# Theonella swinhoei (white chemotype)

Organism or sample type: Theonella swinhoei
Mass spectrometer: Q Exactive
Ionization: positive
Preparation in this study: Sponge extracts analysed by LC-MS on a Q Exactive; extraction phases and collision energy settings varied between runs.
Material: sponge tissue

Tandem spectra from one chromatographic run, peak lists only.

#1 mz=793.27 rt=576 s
{"data": [[209.0958, 100], [181.1010, 36], [166.0775, 19], [210.0992, 18], [165.0697, 11], [226.1223, 11], [194.0725, 8], [182.1044, 5], [191.0852, 5], [120.0809, 4], [219.0913, 4], [167.0809, 3], [184.1116, 2], [214.0043, 2]]}

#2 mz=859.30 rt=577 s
{"data": [[209.0957, 100], [181.1008, 36], [210.0993, 19], [166.0773, 17], [226.1223, 12], [165.0699, 11], [194.0724, 8], [182.1045, 6], [120.0806, 5], [219.0908, 3], [191.0860, 2], [201.0977, 2], [167.0815, 2], [731.1794, 2]]}

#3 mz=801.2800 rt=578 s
{"data": [[209.0957, 100], [181.1009, 33], [226.1221, 16], [166.0776, 15], [201.0980, 14], [210.0993, 11], [165.0696, 10], [194.0723, 7], [120.0809, 5], [182.1044, 4], [219.0915, 4], [191.0847, 4], [175.1194, 3], [212.0065, 3]]}

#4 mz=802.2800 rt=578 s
{"data": [[209.0958, 100], [181.1009, 37], [210.0990, 19], [166.0773, 17], [226.1221, 17], [165.0696, 11], [201.0979, 10], [194.0723, 10], [120.0809, 5], [182.1044, 5], [191.0854, 5], [219.0919, 4], [227.1253, 3], [184.1118, 3]]}

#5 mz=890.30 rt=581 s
{"data": [[209.0959, 100], [212.0065, 25], [181.1009, 23], [226.1219, 18], [242.1168, 10], [697.2259, 10], [680.7057, 9], [210.0990, 9], [214.0047, 8], [689.2127, 8], [166.0772, 8], [681.2061, 8], [698.7176, 8], [718.7357, 8]]}

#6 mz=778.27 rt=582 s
{"data": [[209.0959, 100], [181.1009, 30], [166.0771, 13], [120.0810, 7], [226.1214, 6], [210.0998, 6], [165.0692, 5], [194.0728, 5], [751.1507, 4], [182.1048, 4], [444.4476, 4], [330.0878, 3], [153.0698, 2]]}

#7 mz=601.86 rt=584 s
{"data": [[209.0957, 100], [181.1009, 43], [341.3038, 28], [226.1221, 18], [166.0775, 16], [210.0996, 15]]}

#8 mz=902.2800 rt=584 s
{"data": [[812.2471, 100], [790.2348, 92], [812.7480, 79], [811.2487, 58], [790.7352, 58], [781.2285, 55], [821.2543, 50], [811.7488, 49], [781.7293, 47], [789.7375, 46], [803.7433, 43], [803.2418, 43], [789.2366, 42], [821.7538, 40]]}

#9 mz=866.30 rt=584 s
{"data": [[209.0958, 100], [181.1009, 38], [166.0776, 17], [165.0698, 12], [210.0992, 12], [226.1226, 9], [194.0723, 7], [182.1040, 5], [120.0806, 5], [191.0852, 5], [219.0903, 3], [153.0694, 2], [167.0811, 2], [227.1265, 1]]}

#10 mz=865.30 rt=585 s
{"data": [[209.0958, 100], [181.1009, 30], [166.0776, 17], [165.0694, 11], [210.0993, 11], [226.1230, 10], [194.0721, 9], [120.0808, 6], [219.0914, 3], [191.0852, 2], [184.1118, 1], [182.1049, 1], [763.2653, 1], [189.0695, 1]]}

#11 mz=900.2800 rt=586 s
{"data": [[243.0567, 100], [811.2477, 85], [789.2346, 72], [780.2294, 49], [820.2535, 43], [802.2409, 39], [811.7487, 37], [245.0538, 28], [789.7354, 27], [780.7283, 24], [260.0831, 22], [820.7530, 19], [244.0597, 18], [802.7484, 18]]}

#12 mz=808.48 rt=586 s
{"data": [[808.4803, 100], [209.0958, 32], [181.1005, 13], [767.8448, 5], [780.4825, 5], [481.2987, 4], [120.0813, 3], [228.0960, 3]]}

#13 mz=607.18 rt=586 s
{"data": [[209.0956, 100], [181.1005, 32], [226.1220, 24], [210.0992, 17], [166.0771, 15], [165.0699, 6], [212.0051, 6], [557.5517, 4], [500.2642, 4], [279.0412, 4], [208.0875, 4], [419.7885, 4], [252.9364, 3], [133.0860, 3]]}

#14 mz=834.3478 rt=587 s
{"data": [[209.0958, 100], [181.1011, 38], [210.0996, 16], [226.1236, 12], [823.3024, 11], [166.0779, 10], [533.0201, 9], [165.0697, 8], [261.0067, 7], [307.3099, 7], [225.0003, 7], [120.0805, 6], [144.0163, 5]]}

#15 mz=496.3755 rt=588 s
{"data": [[104.1073, 100], [325.2727, 42], [184.0733, 18], [496.3746, 16], [86.0972, 5], [105.1107, 2], [95.0860, 2], [250.9162, 1], [431.6829, 1], [97.1022, 1], [144.0228, 1], [197.0109, 1], [364.0459, 1], [315.2047, 1]]}

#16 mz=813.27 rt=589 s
{"data": [[209.0955, 100], [226.1224, 31], [181.1010, 25], [210.0984, 20], [120.0806, 10], [545.9654, 7], [267.9899, 5], [162.8361, 5], [165.0687, 4], [159.1729, 4], [171.1116, 4]]}

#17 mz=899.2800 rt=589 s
{"data": [[243.0565, 100], [260.0830, 25], [209.0960, 19], [245.0538, 10], [244.0612, 10], [789.2261, 6], [623.4816, 6], [474.2956, 6], [165.0695, 5], [261.9236, 5], [181.1012, 5], [179.0863, 4], [180.0922, 4]]}

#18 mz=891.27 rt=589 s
{"data": [[209.0956, 100], [243.0568, 48], [811.2529, 37], [821.2545, 17], [181.1013, 17], [226.1227, 16], [165.0695, 13], [166.0773, 12], [803.2531, 12], [245.0541, 11], [544.9480, 8], [328.6769, 7], [530.4016, 7], [314.8865, 7]]}

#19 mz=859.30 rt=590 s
{"data": [[209.0958, 100], [181.1010, 39], [166.0779, 21], [210.0997, 17], [194.0724, 14], [165.0700, 11], [226.1223, 11], [182.1040, 5], [120.0805, 5], [167.0819, 3], [336.3181, 3], [269.2704, 3], [253.1958, 2], [179.9711, 2]]}

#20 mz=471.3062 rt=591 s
{"data": [[299.2575, 100], [471.3043, 60], [371.2168, 49], [80.9484, 14], [92.1066, 13], [331.1853, 13], [300.2613, 10], [282.8853, 7], [89.0610, 6], [372.2185, 6], [202.1080, 6], [442.3579, 6], [76.8848, 5], [65.9656, 5]]}

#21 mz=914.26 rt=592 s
{"data": [[209.0958, 100], [290.0169, 48], [181.1008, 35], [166.0775, 25], [292.0152, 20], [210.0993, 19], [165.0696, 18], [194.0724, 14], [272.9902, 8], [226.1220, 5], [182.1040, 3], [291.0215, 3], [274.9884, 2], [212.0074, 2]]}

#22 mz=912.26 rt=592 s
{"data": [[209.0957, 100], [181.1008, 38], [166.0776, 21], [165.0698, 18], [226.1228, 11], [194.0728, 10], [210.0994, 10], [401.4853, 3], [182.1040, 3], [480.6534, 3], [802.5092, 3], [293.3390, 2], [179.0866, 2], [358.2202, 2]]}

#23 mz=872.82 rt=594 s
{"data": [[209.0958, 100], [181.1010, 37], [166.0775, 18], [165.0697, 13], [210.0992, 10], [226.1223, 10], [194.0725, 8], [120.0809, 6], [191.0851, 5], [219.0914, 4], [182.1041, 3], [167.0812, 2], [184.1119, 2], [212.0067, 2]]}

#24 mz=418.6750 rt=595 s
{"data": [[396.6792, 100], [397.6866, 87], [397.1816, 65], [366.6712, 44], [367.6769, 43], [367.1700, 27], [80.9485, 26], [60.0815, 25], [398.1900, 22], [228.1165, 20], [185.0985, 11], [396.1706, 11], [328.1273, 10], [368.1793, 8]]}

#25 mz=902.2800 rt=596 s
{"data": [[812.2471, 100], [790.2335, 66], [781.2262, 60], [821.7521, 56], [812.7510, 55], [790.7338, 54], [811.7510, 48], [811.2486, 48], [803.7412, 45], [789.2330, 43], [821.2477, 43], [791.2311, 41], [780.7333, 41], [803.2447, 40]]}

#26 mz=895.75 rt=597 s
{"data": [[209.0958, 100], [804.7636, 24], [210.0995, 23], [226.1225, 19], [805.2669, 17], [181.1010, 15], [804.2614, 15], [726.7191, 12], [166.0772, 12], [726.2173, 10], [795.7571, 5], [214.0040, 5], [375.1616, 5], [194.0729, 5]]}

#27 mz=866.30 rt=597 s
{"data": [[209.0957, 100], [181.1009, 38], [210.1003, 21], [166.0781, 18], [226.1225, 8], [194.0724, 7], [165.0706, 7], [120.0811, 5], [430.1233, 5], [470.0933, 4], [219.0917, 4], [554.0107, 4], [182.1046, 3]]}

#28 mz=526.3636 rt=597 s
{"data": [[526.3632, 100], [92.0993, 14], [184.0729, 14], [80.9482, 5], [495.9110, 3], [345.0842, 3], [85.0399, 3]]}

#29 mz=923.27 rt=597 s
{"data": [[815.2581, 100], [815.7552, 75], [814.7571, 66], [814.2573, 58], [824.2617, 51], [209.0958, 35], [824.7628, 32], [823.7520, 30], [805.2623, 24], [823.2641, 24], [816.2603, 24], [806.2492, 9], [825.2672, 8], [289.0042, 7]]}

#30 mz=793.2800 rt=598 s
{"data": [[209.0958, 100], [181.1009, 34], [166.0775, 18], [210.0992, 17], [226.1221, 10], [165.0698, 10], [194.0728, 8], [120.0807, 6], [182.1048, 6], [219.0919, 3], [191.0853, 3], [167.0811, 2], [452.8289, 1], [195.0759, 1]]}

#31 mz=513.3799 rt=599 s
{"data": [[325.2734, 100], [513.3806, 70], [80.9485, 25], [92.1066, 19], [469.5161, 9], [82.9454, 9], [57.0374, 6], [175.1187, 6], [178.8727, 6], [91.1152, 6]]}

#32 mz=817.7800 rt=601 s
{"data": [[209.0958, 100], [181.1004, 31], [120.0807, 19], [210.0990, 17], [165.0701, 13], [166.0774, 9], [226.1212, 6], [584.9357, 5], [182.1052, 4], [585.0421, 4], [334.9703, 4], [194.0728, 4]]}

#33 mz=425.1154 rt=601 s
{"data": [[253.0150, 100], [173.1070, 73], [351.0308, 43], [80.9484, 26], [92.0996, 11], [352.0336, 9], [174.1098, 8], [185.1073, 7], [183.0443, 7], [234.8070, 7], [302.7643, 6], [350.0365, 6], [81.0698, 6]]}

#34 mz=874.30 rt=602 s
{"data": [[209.0957, 100], [181.1008, 35], [166.0774, 21], [210.0990, 16], [165.0696, 14], [194.0722, 9], [226.1223, 9], [182.1042, 6], [191.0852, 5], [219.0910, 4], [167.0813, 3], [179.0849, 2], [184.1118, 2], [227.1255, 2]]}

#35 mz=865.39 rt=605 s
{"data": [[201.0980, 100], [865.3915, 26], [175.1187, 16], [202.1015, 7], [665.3016, 5], [209.0961, 4], [666.3069, 1]]}

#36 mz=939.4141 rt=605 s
{"data": [[320.1239, 100], [410.1695, 73], [366.1815, 59], [267.1481, 56], [219.1120, 54], [188.0703, 49], [205.0975, 47], [871.4001, 47], [802.3748, 45], [295.1425, 33], [819.3995, 30], [159.0915, 29], [481.2065, 26], [191.1177, 26]]}

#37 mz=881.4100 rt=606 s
{"data": [[201.0980, 100], [209.0958, 27], [881.4066, 25], [175.1187, 18], [181.1009, 10], [202.1015, 9], [681.3149, 6], [166.0775, 5], [226.1221, 4], [165.0695, 4], [194.0725, 2], [210.0994, 2], [682.3193, 2], [176.1221, 2]]}

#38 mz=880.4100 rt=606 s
{"data": [[201.0979, 100], [175.1187, 16], [880.4103, 9], [202.1014, 5], [681.3156, 4], [679.3180, 4], [680.3224, 2], [209.0953, 1], [130.0970, 1]]}

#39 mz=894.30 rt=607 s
{"data": [[209.0957, 100], [804.2645, 30], [226.1217, 27], [804.7681, 24], [210.0996, 18], [726.2229, 17], [803.2649, 16], [181.1007, 16], [166.0777, 7], [790.2677, 6], [803.7692, 6], [805.2684, 5], [725.7231, 5], [725.2161, 5]]}

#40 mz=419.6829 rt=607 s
{"data": [[397.6880, 100], [398.1897, 71], [367.6770, 64], [398.6896, 25], [368.1813, 20], [80.9484, 13], [60.0815, 13], [368.6782, 12], [366.6693, 11], [396.6774, 6], [399.1912, 6], [329.1334, 5], [185.0980, 5], [166.1336, 4]]}

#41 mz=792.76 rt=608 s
{"data": [[209.0958, 100], [181.1009, 34], [166.0770, 20], [210.0994, 15], [165.0697, 14], [226.1225, 12], [120.0807, 11], [690.2733, 10], [194.0723, 9], [627.2415, 5], [182.1042, 3], [219.0921, 3], [191.0848, 3], [235.8579, 2]]}

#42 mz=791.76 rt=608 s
{"data": [[209.0958, 100], [181.1009, 32], [120.0807, 15], [226.1223, 13], [210.0992, 12], [166.0774, 12], [690.2717, 11], [165.0694, 6], [194.0721, 5], [637.2191, 4], [669.5687, 3], [182.1048, 3], [191.0850, 3], [212.0064, 3]]}

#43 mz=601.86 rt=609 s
{"data": [[341.3045, 100], [342.3080, 27], [209.0969, 11], [181.1017, 7], [341.3441, 3], [210.1005, 2], [523.9221, 2], [155.0108, 2], [266.7202, 2], [307.1990, 1]]}

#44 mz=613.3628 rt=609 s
{"data": [[515.3947, 100], [516.3975, 33], [533.4042, 10], [613.3584, 6], [534.4121, 3], [80.9485, 1], [175.1192, 1]]}

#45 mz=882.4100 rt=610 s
{"data": [[209.0957, 100], [201.0980, 47], [181.1008, 38], [166.0775, 20], [210.0990, 15], [165.0697, 14], [226.1221, 14], [194.0721, 10], [175.1189, 7], [882.4053, 6], [202.1011, 6], [191.0850, 6], [182.1046, 4], [219.0913, 4]]}

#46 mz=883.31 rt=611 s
{"data": [[209.0958, 100], [181.1009, 33], [166.0776, 18], [210.0993, 17], [226.1224, 14], [165.0697, 13], [201.0977, 7], [194.0723, 7], [182.1048, 6], [191.0852, 4], [219.0910, 3], [227.1268, 3], [167.0818, 3], [838.3157, 3]]}

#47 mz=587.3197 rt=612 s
{"data": [[327.2890, 100], [328.2928, 24], [155.0103, 18], [92.0992, 12], [98.9848, 3], [81.0702, 3], [86.0970, 3], [80.9486, 3], [95.0856, 3], [98.9936, 3]]}

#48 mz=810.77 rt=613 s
{"data": [[209.0959, 100], [181.1010, 30], [226.1223, 16], [210.0994, 14], [120.0805, 7], [165.0695, 6], [166.0770, 5], [690.2676, 5], [209.1162, 4], [598.6678, 3], [332.7969, 3], [191.0856, 3], [140.0044, 2]]}

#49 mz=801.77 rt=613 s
{"data": [[209.0957, 100], [181.1008, 26], [210.0988, 18], [120.0808, 16], [226.1223, 15], [166.0774, 15], [165.0695, 5], [690.2722, 5], [627.2432, 3], [194.0724, 3], [182.1043, 3], [184.1118, 3], [691.2800, 3], [219.0924, 2]]}

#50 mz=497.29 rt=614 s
{"data": [[104.1073, 100], [325.2731, 91], [326.2769, 20], [184.0730, 19], [105.1106, 9], [92.0998, 5], [86.0970, 3], [80.9483, 2], [313.2721, 2], [95.0857, 2], [107.9672, 2], [417.2971, 1], [155.8561, 1], [81.0705, 1]]}

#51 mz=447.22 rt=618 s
{"data": [[100.1124, 100], [201.0980, 53], [175.1189, 27], [369.6678, 13], [92.1066, 12], [80.9483, 10], [86.0968, 5], [370.6674, 5], [101.1156, 4], [126.9549, 3], [335.2032, 3], [202.1007, 3], [302.9092, 3], [363.8926, 3]]}

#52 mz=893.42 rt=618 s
{"data": [[201.0979, 100], [209.0962, 71], [893.4203, 32], [804.2635, 29], [226.1228, 18], [726.2141, 18], [175.1192, 10], [803.2685, 9], [803.7715, 8], [725.2209, 8], [181.1013, 8], [210.1004, 8], [693.3278, 7], [795.2571, 7]]}

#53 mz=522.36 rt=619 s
{"data": [[184.0733, 100], [104.1073, 38], [80.9483, 13], [404.7713, 5], [83.0475, 5]]}

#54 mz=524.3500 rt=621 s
{"data": [[184.0732, 100], [524.3486, 81], [104.1072, 37], [185.0775, 9], [339.2901, 6], [80.9483, 4], [506.3586, 4], [86.0970, 3], [105.1108, 3], [497.0651, 2], [193.2471, 2]]}

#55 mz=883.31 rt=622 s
{"data": [[209.0959, 100], [181.1009, 38], [210.0991, 20], [166.0775, 18], [165.0700, 16], [226.1226, 16], [194.0728, 8], [191.0849, 6], [182.1054, 5], [227.1261, 2], [219.0913, 2], [554.4998, 2], [559.5758, 1], [767.5798, 1]]}

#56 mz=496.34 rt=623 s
{"data": [[104.1073, 100], [325.2731, 71], [184.0730, 19], [105.1105, 4], [86.0969, 3], [81.0707, 1], [80.9486, 1], [95.0858, 1]]}

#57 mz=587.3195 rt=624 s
{"data": [[327.2889, 100], [328.2924, 21], [155.0103, 20], [98.9843, 4], [80.9484, 4], [71.0861, 3], [57.0706, 3], [81.0702, 3], [95.0857, 3], [97.1013, 3], [317.0626, 2], [109.1015, 2], [123.1164, 2], [261.0371, 2]]}

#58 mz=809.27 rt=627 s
{"data": [[209.0958, 100], [181.1007, 36], [166.0776, 18], [120.0810, 11], [165.0694, 7], [210.0993, 7], [226.1219, 6], [194.0724, 5], [597.3971, 4], [374.4199, 3], [182.1045, 3], [452.8076, 3], [174.2089, 3], [239.9782, 3]]}

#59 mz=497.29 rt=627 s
{"data": [[104.1073, 100], [325.2731, 87], [326.2763, 19], [184.0730, 18], [105.1106, 6], [92.0999, 5], [86.0970, 4], [95.0860, 2], [80.9482, 2], [83.0858, 1], [81.0699, 1], [313.2729, 1], [97.1018, 1], [396.4062, 1]]}

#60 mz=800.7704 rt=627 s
{"data": [[209.0958, 100], [181.1013, 35], [166.0773, 26], [210.0998, 11], [226.1227, 10], [120.0803, 8], [603.6473, 7], [287.0909, 6], [299.6771, 6], [194.0718, 6], [283.2095, 6], [219.0934, 6], [165.0701, 5]]}
